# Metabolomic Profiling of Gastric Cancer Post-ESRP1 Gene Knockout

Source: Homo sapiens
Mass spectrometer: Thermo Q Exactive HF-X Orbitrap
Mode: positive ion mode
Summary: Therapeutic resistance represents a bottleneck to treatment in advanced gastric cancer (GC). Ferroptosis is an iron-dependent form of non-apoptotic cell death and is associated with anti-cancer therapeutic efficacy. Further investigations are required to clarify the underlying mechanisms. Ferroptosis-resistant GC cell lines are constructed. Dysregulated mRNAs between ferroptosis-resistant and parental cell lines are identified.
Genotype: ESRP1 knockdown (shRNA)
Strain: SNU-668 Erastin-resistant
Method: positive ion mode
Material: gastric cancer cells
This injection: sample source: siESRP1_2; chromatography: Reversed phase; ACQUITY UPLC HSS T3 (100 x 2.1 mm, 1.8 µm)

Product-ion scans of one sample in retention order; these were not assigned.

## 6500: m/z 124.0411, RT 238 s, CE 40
data = [(101.0256, 100), (124.0391, 100), (102.0221, 80), (83.0155, 58), (106.0730, 52), (84.0119, 47), (107.0806, 40), (105.0672, 24), (97.0962, 24), (79.0551, 18), (82.0133, 18)]

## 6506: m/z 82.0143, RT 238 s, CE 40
data = [(71.0295, 100), (62.0243, 54), (82.0141, 14), (55.0548, 10), (80.0347, 3)]

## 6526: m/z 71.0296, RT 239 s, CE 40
data = [(71.0296, 100), (55.0548, 40), (62.0243, 39), (57.0579, 12), (62.5249, 6), (63.0231, 6)]

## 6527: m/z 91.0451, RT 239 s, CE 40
data = [(73.0473, 100), (56.9652, 54), (82.0142, 37), (65.0390, 31), (71.0294, 25), (72.9370, 10), (62.0243, 9), (74.0473, 7), (66.0221, 5), (70.0139, 5), (80.0385, 4)]

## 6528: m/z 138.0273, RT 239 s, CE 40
data = [(69.0337, 100), (115.0106, 63), (111.0381, 56), (120.0380, 47), (83.0485, 36), (93.0704, 29)]

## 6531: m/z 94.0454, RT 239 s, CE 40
data = [(71.0295, 100), (62.0243, 55), (72.0282, 14), (82.0141, 10), (63.0230, 7), (80.0349, 3)]

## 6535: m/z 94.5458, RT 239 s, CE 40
data = [(71.0296, 100), (62.0243, 52), (72.0283, 18), (82.0142, 10), (63.0229, 9), (80.0350, 3)]

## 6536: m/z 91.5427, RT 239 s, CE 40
data = [(73.0472, 100), (82.0146, 41), (65.0392, 36), (71.0295, 33), (66.0225, 11), (56.9653, 10), (62.0243, 10), (80.0378, 6), (72.9376, 6), (83.0146, 6)]

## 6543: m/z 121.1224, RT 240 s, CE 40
data = [(93.0701, 100), (65.0388, 82), (104.0577, 65), (103.0552, 46), (91.0551, 36), (105.0699, 36)]

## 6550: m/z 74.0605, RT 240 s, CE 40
data = [(74.0604, 100), (71.0295, 83), (62.0243, 34), (71.5300, 15), (72.0283, 13), (62.5249, 5), (63.0231, 4), (56.0500, 4), (57.0340, 2)]

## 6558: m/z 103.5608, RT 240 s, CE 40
data = [(71.0295, 100), (100.0244, 30), (62.0243, 30), (82.0142, 27), (72.0281, 12), (101.0252, 6), (83.0149, 6), (58.0655, 6), (95.0492, 5), (60.0809, 4), (61.0843, 4), (63.0229, 4), (84.9605, 4), (80.0343, 3), (84.0111, 3), (102.0220, 2), (77.0391, 2), (83.0379, 2)]

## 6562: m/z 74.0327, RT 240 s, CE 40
data = [(71.0295, 100), (62.0243, 40), (71.5301, 17), (72.0281, 16), (62.5251, 6), (56.0500, 5), (63.0233, 5), (57.0340, 4), (58.0293, 2)]

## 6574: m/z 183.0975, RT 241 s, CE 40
data = [(105.0335, 100), (113.9636, 25), (100.0245, 9), (141.9584, 8), (82.0141, 7), (56.9428, 7), (77.0391, 6), (97.9687, 6), (117.0396, 6), (106.0372, 5), (95.0491, 4), (58.9983, 4), (159.9680, 4), (72.9378, 4), (140.0558, 3), (119.9881, 3), (53.0393, 3), (99.0293, 3), (119.0560, 3), (131.9751, 3)]

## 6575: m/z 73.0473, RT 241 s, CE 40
data = [(71.0295, 100), (62.0243, 41), (73.0472, 23), (55.0548, 15), (71.5301, 13), (62.5251, 5), (61.0108, 5), (56.0498, 3)]

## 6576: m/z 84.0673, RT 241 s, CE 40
data = [(72.0283, 100), (63.0230, 38), (56.0498, 4), (56.0581, 3), (53.0026, 3), (81.0333, 2)]

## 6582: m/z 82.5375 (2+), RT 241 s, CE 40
data = [(71.0295, 100), (62.0243, 52), (71.5302, 19), (72.0282, 14), (55.0548, 13), (100.0245, 13), (62.5249, 9), (63.0230, 7), (80.0347, 3)]

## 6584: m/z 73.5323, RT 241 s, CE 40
data = [(71.0295, 100), (62.0243, 39), (71.5302, 14), (55.0547, 11), (72.0281, 10), (62.5249, 6), (61.0111, 5), (63.0230, 5), (56.0499, 3)]

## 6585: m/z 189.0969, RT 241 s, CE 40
data = [(86.9930, 100), (105.0034, 78), (68.9826, 55), (147.0498, 34), (87.9937, 12), (106.0043, 10), (148.0506, 6), (165.0615, 6), (69.9832, 5), (123.0139, 4), (129.0393, 4), (147.0252, 2), (88.9902, 2)]

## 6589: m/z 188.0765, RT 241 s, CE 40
data = [(86.9930, 100), (105.0033, 71), (68.9826, 53), (147.0499, 41), (128.0191, 13), (146.0601, 11), (165.0623, 7), (118.0649, 6), (123.0133, 5), (146.0315, 5), (110.0088, 4), (129.0400, 4), (82.0143, 3), (144.0801, 2), (87.9943, 2), (100.0252, 2)]

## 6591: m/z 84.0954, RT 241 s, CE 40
data = [(72.0283, 100), (63.0230, 42), (56.0500, 5), (56.0580, 4), (53.0025, 4), (55.0546, 3), (81.0334, 3)]

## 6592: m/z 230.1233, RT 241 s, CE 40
data = [(86.9933, 100), (147.0508, 77), (105.0034, 66), (68.9827, 50), (128.0195, 44), (190.9893, 30), (170.0666, 26), (84.9601, 23), (81.9251, 17)]

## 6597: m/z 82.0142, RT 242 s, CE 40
data = [(71.0295, 100), (62.0243, 56), (82.0141, 15), (55.0548, 11), (80.0349, 3)]

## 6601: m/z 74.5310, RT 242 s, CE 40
data = [(71.5303, 100), (72.0284, 85), (63.0230, 46), (62.5247, 44), (57.0342, 22), (56.0500, 21), (71.0295, 19), (58.0293, 11)]

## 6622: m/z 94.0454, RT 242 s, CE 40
data = [(71.0295, 100), (62.0243, 57), (72.0282, 14), (82.0141, 10), (63.0230, 6), (80.0348, 3)]

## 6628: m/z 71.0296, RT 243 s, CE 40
data = [(71.0296, 100), (55.0548, 44), (62.0243, 42), (57.0579, 11), (53.0030, 6), (62.5246, 6), (63.0228, 5)]

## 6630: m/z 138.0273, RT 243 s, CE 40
data = [(69.0337, 100), (120.0376, 67), (111.0379, 65), (115.0111, 64), (97.0643, 35), (95.0852, 31), (83.0502, 30), (108.8537, 28)]

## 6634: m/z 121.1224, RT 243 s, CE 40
data = [(93.0698, 100), (65.0387, 75), (107.0725, 70), (103.0538, 66), (104.0583, 61), (105.0692, 55), (95.0480, 41)]

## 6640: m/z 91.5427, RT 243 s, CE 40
data = [(73.0472, 100), (82.0141, 51), (65.0388, 30), (71.0295, 21), (56.9652, 16), (62.0241, 11), (80.0363, 11), (74.0479, 8), (83.0141, 7), (84.0111, 7), (66.0226, 7), (65.0314, 7), (72.9381, 7), (58.9976, 6)]

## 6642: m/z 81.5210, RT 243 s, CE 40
data = [(71.0295, 100), (62.0243, 50), (79.0546, 8), (53.0390, 2)]

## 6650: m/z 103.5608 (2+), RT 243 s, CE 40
data = [(71.0296, 100), (62.0243, 36), (100.0246, 35), (82.0141, 33), (71.5301, 19), (72.0280, 15), (62.5250, 6), (82.5377, 6), (58.0659, 5), (80.0356, 4), (60.0812, 4), (61.0850, 4), (101.0258, 4), (83.0152, 4), (63.0233, 4), (102.0225, 4), (80.5362, 4), (53.0393, 3), (95.0497, 3), (84.9602, 3), (73.5318, 3), (118.0347, 3)]

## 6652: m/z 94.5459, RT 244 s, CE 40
data = [(71.0295, 100), (62.0243, 55), (72.0282, 19), (82.0141, 10), (63.0229, 9), (80.0346, 4)]

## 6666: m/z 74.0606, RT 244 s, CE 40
data = [(74.0605, 100), (71.0295, 95), (62.0244, 32), (71.5303, 18), (72.0282, 14), (62.5250, 9), (63.0230, 8), (56.0500, 4), (57.0341, 3)]

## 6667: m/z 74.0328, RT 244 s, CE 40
data = [(71.0295, 100), (62.0243, 40), (72.0283, 17), (71.5302, 16), (62.5250, 9), (63.0228, 5), (56.0501, 4), (57.0341, 2)]

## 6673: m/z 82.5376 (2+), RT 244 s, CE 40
data = [(71.0295, 100), (62.0243, 53), (71.5302, 19), (72.0282, 14), (55.0548, 13), (100.0245, 12), (62.5250, 9), (63.0230, 6), (80.0347, 3), (101.0258, 2)]

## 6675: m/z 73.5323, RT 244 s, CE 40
data = [(71.0295, 100), (62.0243, 41), (71.5302, 16), (55.0549, 12), (72.0282, 12), (62.5251, 5), (61.0109, 4), (63.0230, 4), (56.0500, 3)]

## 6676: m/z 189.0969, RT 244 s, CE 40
data = [(86.9930, 100), (105.0034, 76), (68.9826, 52), (147.0497, 36), (87.9939, 12), (106.0046, 7), (69.9834, 6), (148.0515, 6), (123.0135, 5), (165.0594, 5), (129.0402, 3), (88.9910, 2)]

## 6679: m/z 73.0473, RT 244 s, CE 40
data = [(71.0295, 100), (62.0243, 44), (73.0473, 27), (71.5301, 14), (55.0548, 13), (61.0110, 4), (62.5253, 4), (56.0501, 2)]

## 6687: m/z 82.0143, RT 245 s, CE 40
data = [(71.0295, 100), (62.0243, 59), (82.0141, 15), (55.0548, 11), (80.0349, 3), (53.0191, 2)]

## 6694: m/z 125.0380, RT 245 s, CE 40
data = [(84.9602, 100), (102.0223, 30), (84.0118, 19), (106.0728, 17), (107.0794, 16), (108.0446, 8), (120.0327, 7), (111.0219, 6), (105.0669, 5)]

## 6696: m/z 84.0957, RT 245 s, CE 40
data = [(72.0283, 100), (63.0230, 43), (81.0338, 4), (53.0028, 4), (56.0501, 3), (56.0581, 3), (55.0549, 3), (71.0298, 2)]

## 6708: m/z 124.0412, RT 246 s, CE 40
data = [(102.0221, 100), (124.0392, 99), (101.0254, 98), (84.0115, 64), (83.0150, 62), (106.0729, 53), (107.0792, 33), (97.0953, 23), (105.0681, 20), (79.0536, 16)]

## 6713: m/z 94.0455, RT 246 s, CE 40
data = [(71.0295, 100), (62.0243, 56), (72.0282, 14), (82.0141, 10), (63.0229, 6), (80.0347, 3)]

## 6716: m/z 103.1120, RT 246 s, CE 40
data = [(71.0295, 100), (62.0244, 38), (100.0246, 34), (82.0141, 33), (80.0346, 6), (58.0655, 5), (101.0258, 5), (84.9601, 5), (60.0814, 4), (83.0144, 4), (95.0487, 4), (61.0846, 3), (77.0389, 3), (53.0389, 2)]

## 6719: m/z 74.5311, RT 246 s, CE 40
data = [(71.5301, 100), (72.0281, 80), (62.5248, 36), (63.0231, 25), (56.0501, 22), (57.0340, 19), (71.0295, 12), (58.0295, 8), (56.9655, 7)]

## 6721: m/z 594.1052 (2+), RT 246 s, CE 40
data = [(84.0812, 100), (129.1023, 80), (86.0969, 54), (120.0810, 24), (84.0449, 23), (656.0173, 21), (656.3503, 17), (226.1206, 14), (102.0551, 13), (656.6884, 13), (104.0528, 13), (694.0563, 10), (569.2475, 7), (209.0921, 7), (159.0750, 7), (213.0873, 6), (244.1277, 6), (632.6867, 6), (886.3698, 6), (217.6471, 6), (114.0560, 6), (657.0203, 6)]

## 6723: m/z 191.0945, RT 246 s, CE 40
data = [(88.9904, 100), (107.0008, 90), (70.9804, 57), (149.0476, 38), (149.0229, 32), (128.0192, 22), (68.9827, 17), (86.9926, 13), (149.0719, 11), (167.0586, 9), (110.0086, 8), (172.9790, 7), (180.9591, 7), (125.0112, 6)]

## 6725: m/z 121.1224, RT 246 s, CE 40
data = [(104.0581, 100), (65.0394, 90), (91.0555, 86), (93.0706, 81), (105.0699, 59), (79.0554, 56)]

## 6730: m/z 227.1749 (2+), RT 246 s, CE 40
data = [(227.1750, 100), (114.0913, 38), (96.0810, 23), (209.1644, 19), (100.1122, 9), (69.0703, 7), (113.1075, 6), (79.0547, 4), (322.2479, 2), (340.2568, 2), (210.1650, 2), (115.0943, 2), (55.0547, 2), (97.0648, 1), (303.0650, 1), (97.0837, 1), (115.0753, 1), (180.9595, 1), (221.9831, 1)]

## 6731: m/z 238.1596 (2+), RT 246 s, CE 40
data = [(238.1596, 100), (229.1542, 28), (220.1482, 12), (229.6563, 10), (206.6434, 9), (215.6489, 6), (96.0811, 6), (220.6490, 5), (230.1545, 4), (362.2307, 4), (344.2209, 4), (172.6125, 4), (212.4098, 3), (303.0190, 2), (207.1461, 2), (216.1513, 2), (221.1505, 2), (69.0699, 2), (173.1123, 2), (197.6367, 2), (303.1037, 2), (193.1402, 2)]

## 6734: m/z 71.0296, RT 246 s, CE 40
data = [(71.0295, 100), (55.0549, 45), (62.0243, 39), (57.0578, 7), (53.0029, 6), (62.5253, 6), (52.8476, 3)]

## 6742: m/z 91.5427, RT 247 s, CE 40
data = [(73.0473, 100), (82.0140, 36), (65.0394, 28), (71.0292, 27), (62.0242, 10), (66.0223, 10), (70.9986, 10), (72.9378, 9), (80.0373, 7), (56.9653, 7), (74.0472, 6)]

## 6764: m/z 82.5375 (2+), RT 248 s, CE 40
data = [(71.0295, 100), (62.0243, 51), (71.5302, 18), (72.0282, 15), (55.0548, 14), (100.0245, 12), (62.5250, 9), (63.0230, 7), (80.0347, 4), (82.5373, 2)]

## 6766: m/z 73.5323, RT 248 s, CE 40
data = [(71.0295, 100), (62.0243, 38), (71.5302, 17), (55.0548, 13), (72.0282, 12), (62.5252, 5), (61.0110, 5), (63.0233, 3), (56.0500, 3)]

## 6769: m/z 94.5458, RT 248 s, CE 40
data = [(71.0295, 100), (62.0243, 55), (72.0282, 19), (82.0142, 11), (63.0230, 8), (80.0347, 4)]

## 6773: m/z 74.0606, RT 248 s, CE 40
data = [(74.0605, 100), (71.0296, 81), (62.0243, 37), (71.5304, 14), (72.0283, 14), (63.0229, 6), (62.5248, 6), (56.0501, 3), (57.0341, 3), (50.5171, 2)]

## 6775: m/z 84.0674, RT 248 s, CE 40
data = [(72.0283, 100), (63.0230, 42), (81.0340, 5), (56.0582, 4), (56.0502, 4), (55.0547, 2)]

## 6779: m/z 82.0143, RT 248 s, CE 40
data = [(71.0295, 100), (62.0243, 57), (82.0141, 15), (55.0547, 10), (80.0345, 3)]

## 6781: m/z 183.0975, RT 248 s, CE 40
data = [(105.0336, 100), (113.9638, 23), (141.9587, 8), (100.0243, 7), (56.9426, 7), (77.0388, 5), (97.9693, 5), (82.0140, 5), (95.0496, 5), (106.0372, 5), (117.0399, 4), (119.0554, 3), (58.9982, 3), (119.9877, 3), (72.9375, 3), (159.9688, 3), (140.0553, 3), (53.0391, 3), (131.9739, 3)]

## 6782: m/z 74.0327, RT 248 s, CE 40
data = [(71.0295, 100), (62.0243, 41), (71.5302, 17), (72.0282, 16), (62.5251, 8), (63.0232, 5), (56.0500, 4), (57.0340, 3)]

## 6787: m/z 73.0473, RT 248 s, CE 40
data = [(71.0295, 100), (62.0243, 45), (73.0473, 25), (55.0549, 13), (71.5301, 12), (61.0111, 6), (62.5247, 4), (56.0499, 3)]
